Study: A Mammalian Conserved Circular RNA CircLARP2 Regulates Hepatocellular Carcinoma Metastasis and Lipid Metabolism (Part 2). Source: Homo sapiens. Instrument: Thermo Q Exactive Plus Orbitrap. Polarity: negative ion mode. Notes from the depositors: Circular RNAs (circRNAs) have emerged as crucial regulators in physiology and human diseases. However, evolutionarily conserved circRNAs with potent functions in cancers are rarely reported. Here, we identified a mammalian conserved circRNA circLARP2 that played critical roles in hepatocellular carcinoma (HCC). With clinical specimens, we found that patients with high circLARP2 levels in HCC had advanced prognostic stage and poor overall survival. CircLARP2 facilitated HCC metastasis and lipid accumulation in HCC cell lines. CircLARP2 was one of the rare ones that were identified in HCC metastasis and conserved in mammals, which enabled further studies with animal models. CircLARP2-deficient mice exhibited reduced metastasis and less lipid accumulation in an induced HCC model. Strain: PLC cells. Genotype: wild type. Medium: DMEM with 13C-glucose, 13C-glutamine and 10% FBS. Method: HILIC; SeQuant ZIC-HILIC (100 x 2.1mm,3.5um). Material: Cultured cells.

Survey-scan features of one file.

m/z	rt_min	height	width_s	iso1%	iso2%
305.248	6.41	2.5e6	2	25	11
222.841	6.46	1.3e6	18	-	-
284.877	6.46	1.4e6	17	24	-
388.253	6.48	1.9e6	11	22	5
339.200	6.49	4.2e6	18	23	-
588.898	6.51	1.3e6	15	12	-
316.948	6.51	5.4e6	17	-	-
396.891	6.51	2.1e6	17	7	37
198.931	6.55	2.1e6	18	-	-
384.935	6.56	2.9e6	17	-	-
180.973	6.56	2.7e6	18	-	-
520.910	6.56	1.8e6	16	-	-
552.367	6.57	2.3e6	3	34	8
305.248	6.60	5.6e6	2	23	22
248.960	6.64	7.1e6	17	-	-
331.264	6.64	4.4e6	2	25	20
452.923	6.64	2.4e6	17	-	-
464.314	6.69	9.7e6	3	26	7
467.324	6.69	2.8e6	3	24	-
532.302	6.69	1.9e6	3	25	7
381.231	6.70	1.7e6	13	20	4
100.933	6.71	8.1e7	4	-	-
116.928	6.71	2.1e7	3	-	-
115.921	6.71	2.0e7	10	-	-
355.158	6.71	9.2e6	2	17	3
255.233	6.71	6.9e6	3	19	3
102.932	6.71	2.7e6	4	3	-
117.928	6.71	2.4e6	3	7	-
425.258	6.71	2.2e6	4	21	4
365.192	6.71	1.9e6	2	18	-
367.198	6.71	1.8e6	2	12	-
323.220	6.71	1.7e6	3	19	-
181.054	6.71	1.6e6	3	-	-
267.273	6.71	1.4e6	3	16	-
160.935	6.71	1.3e6	3	-	-
369.205	6.71	1.2e6	2	12	-
265.266	6.71	1.2e6	3	26	-
248.960	6.75	3.8e6	3	-	-
316.948	6.75	2.8e6	2	7	-
384.935	6.75	1.3e6	2	10	-
200.859	6.75	1.4e6	10	-	-
281.248	6.79	2.8e7	3	20	10
381.174	6.79	8.3e6	2	22	12
293.289	6.79	1.4e6	3	18	-
295.295	6.79	1.4e6	3	14	-
349.236	6.79	3.4e6	3	22	10
417.223	6.79	2.4e6	3	23	11
485.211	6.79	1.5e6	4	21	12
397.168	6.80	1.3e6	3	-	-
357.280	6.81	1.3e6	2	29	-
396.891	6.90	2.2e6	37	-	-
457.226	7.01	1.2e6	2	27	7
473.221	7.01	1.2e6	1	30	10
328.903	7.02	1.8e6	38	-	-
192.929	7.02	1.5e6	38	-	-
307.264	7.06	1.2e6	3	23	-
284.877	7.26	1.5e6	26	-	-
321.210	7.26	1.3e6	15	17	-
222.841	7.27	1.3e6	27	-	-
316.948	7.29	8.5e6	38	-	-
238.931	7.33	1.3e6	38	5	-
384.935	7.37	5.0e6	38	7	-
198.931	7.37	2.4e6	39	-	-
402.894	7.37	1.2e6	26	-	-
112.985	7.37	1.4e7	39	2	-
306.919	7.40	1.5e6	38	-	-
248.960	7.40	1.0e7	38	-	-
452.923	7.40	4.2e6	37	9	-
180.973	7.40	3.9e6	38	-	-
520.910	7.40	3.3e6	37	-	-
588.898	7.40	2.6e6	32	14	-
334.906	7.40	1.3e6	26	-	-
656.885	7.43	1.4e6	20	-	-
130.944	7.48	1.1e7	132	-	-
158.975	7.48	1.1e7	5	4	2
101.934	7.48	9.5e6	5	5	1
383.189	7.48	4.9e6	2	25	12
473.282	7.48	1.5e6	4	32	5
131.944	7.48	1.3e6	127	10	-
181.054	7.48	1.3e6	3	6	-
159.975	7.48	1.2e6	5	10	-
283.264	7.49	1.7e7	2	19	10
351.251	7.49	3.5e6	2	22	11
295.304	7.49	1.5e6	2	21	-
297.311	7.49	1.3e6	3	16	-
487.226	7.49	1.2e6	3	-	-
419.239	7.50	2.5e6	3	21	12
309.280	7.52	2.4e6	2	25	-
311.286	7.52	2.2e6	2	19	26
492.346	7.52	1.4e6	3	28	4
200.859	7.52	1.2e6	31	-	-
396.891	7.58	1.9e6	37	8	39
328.903	7.58	1.4e6	38	-	-
192.929	7.58	1.2e6	38	-	-
284.877	7.71	1.3e6	33	-	-
198.931	7.72	2.5e6	54	-	-
402.894	7.72	1.3e6	34	-	-
334.906	7.91	1.4e6	54	-	-
306.919	7.97	1.7e6	58	-	-
656.885	8.00	2.1e6	37	-	-
724.873	8.00	1.2e6	37	17	-
238.931	8.01	1.4e6	58	-	-
337.311	8.17	2.6e6	2	25	25
656.885	8.27	1.8e6	10	-	-
112.985	8.27	1.6e7	59	-	-
248.960	8.27	1.3e7	58	-	-
316.948	8.27	1.1e7	58	6	2
384.935	8.27	6.2e6	57	8	-
452.923	8.27	5.5e6	18	9	4
180.973	8.27	4.7e6	58	-	-
520.910	8.27	4.6e6	18	-	-
588.898	8.27	3.5e6	10	11	4
724.873	8.28	1.3e6	7	-	-
116.921	8.47	1.2e6	10	-	-
719.535	8.59	2.4e6	2	41	13
745.551	8.62	3.1e6	3	44	13
112.985	8.71	6.7e6	8	2	1
248.960	8.71	3.2e6	7	5	2
316.948	8.71	2.0e6	7	6	2
180.973	8.71	1.3e6	7	-	-
365.342	8.76	2.7e6	2	24	25
339.326	8.77	1.4e6	2	24	13
733.550	8.86	2.0e6	2	38	11
762.508	8.90	1.2e6	2	50	-
580.495	8.91	2.1e6	3	37	13
720.497	8.96	2.2e6	3	47	17
829.571	8.96	1.5e6	3	46	-
788.523	8.96	1.4e6	3	53	27
841.611	8.96	1.2e6	3	47	-
473.400	8.99	2.2e6	1	34	5
738.508	9.06	1.9e6	3	48	18
764.524	9.06	1.5e6	3	50	24
746.513	9.09	1.4e6	3	47	13
747.566	9.13	2.7e6	3	47	13
740.524	9.20	1.2e6	3	49	-
748.529	9.25	2.0e6	4	51	18
722.513	9.27	4.6e6	3	46	14
725.523	9.27	1.5e6	3	40	14
790.539	9.34	1.5e6	3	56	28
367.358	9.34	1.4e6	2	26	18
100.933	9.36	8.4e6	10	-	-
115.921	9.36	3.0e6	10	-	-
130.944	9.36	1.3e6	9	1	-
158.975	9.36	1.2e6	10	3	3
582.510	9.39	4.6e6	2	40	12
594.550	9.39	1.9e6	3	41	-
592.544	9.39	1.7e6	3	44	-
596.557	9.39	1.4e6	3	33	-
766.539	9.52	3.0e6	4	52	26
745.550	9.59	1.2e6	4	45	44
742.540	9.60	1.5e6	4	45	33
716.524	9.61	2.0e6	3	49	23
788.582	9.69	1.8e6	3	46	20
750.544	9.73	1.8e6	3	50	16
790.597	9.79	1.3e6	4	54	20
700.529	9.85	2.3e6	3	42	17
130.944	9.86	2.7e6	6	1	4
158.975	9.86	2.3e6	6	-	-
101.934	9.86	2.1e6	6	6	1
100.933	9.87	1.6e7	6	-	-
112.985	9.87	3.2e6	5	2	-
116.921	10.25	1.4e6	4	-	-
520.910	10.26	2.6e6	5	10	3
588.898	10.26	1.9e6	5	11	5
116.921	10.45	1.2e6	2	-	-
130.944	10.52	9.1e6	26	-	-
158.975	10.52	5.9e6	31	-	-
102.932	10.52	1.5e6	32	-	-
116.921	10.52	1.4e6	9	-	-
588.897	10.55	4.3e6	6	-	-
112.985	10.59	1.8e7	25	2	-
248.960	10.59	1.5e7	8	5	2
316.948	10.59	1.2e7	7	6	-
384.935	10.59	7.0e6	7	7	2
452.923	10.59	6.7e6	7	-	-
180.973	10.59	5.4e6	17	-	-
520.910	10.59	5.1e6	6	-	-
656.885	10.59	2.3e6	6	12	-
306.919	10.59	1.7e6	6	4	33
198.931	10.59	1.6e6	16	-	-
238.931	10.59	1.5e6	6	4	-
724.873	10.59	1.4e6	6	-	-
857.676	10.65	1.4e6	4	54	31
100.933	10.79	4.9e7	17	-	-
115.921	10.79	1.1e7	19	-	-
130.944	10.79	8.9e6	19	-	-
158.975	10.79	6.6e6	9	3	2
101.934	10.79	6.4e6	17	5	-
116.921	10.79	1.5e6	15	-	-
116.921	11.03	1.2e6	7	-	-
116.921	11.10	1.2e6	4	-	-
520.910	11.18	6.7e6	23	10	4
588.897	11.18	5.7e6	23	11	-
656.885	11.18	3.2e6	17	12	5
724.873	11.18	2.0e6	17	15	6
198.931	11.18	1.4e6	38	-	-
792.860	11.18	1.4e6	17	17	7
102.932	11.18	1.4e6	8	-	-
510.881	11.18	1.3e6	19	-	-
578.869	11.18	1.2e6	20	12	35
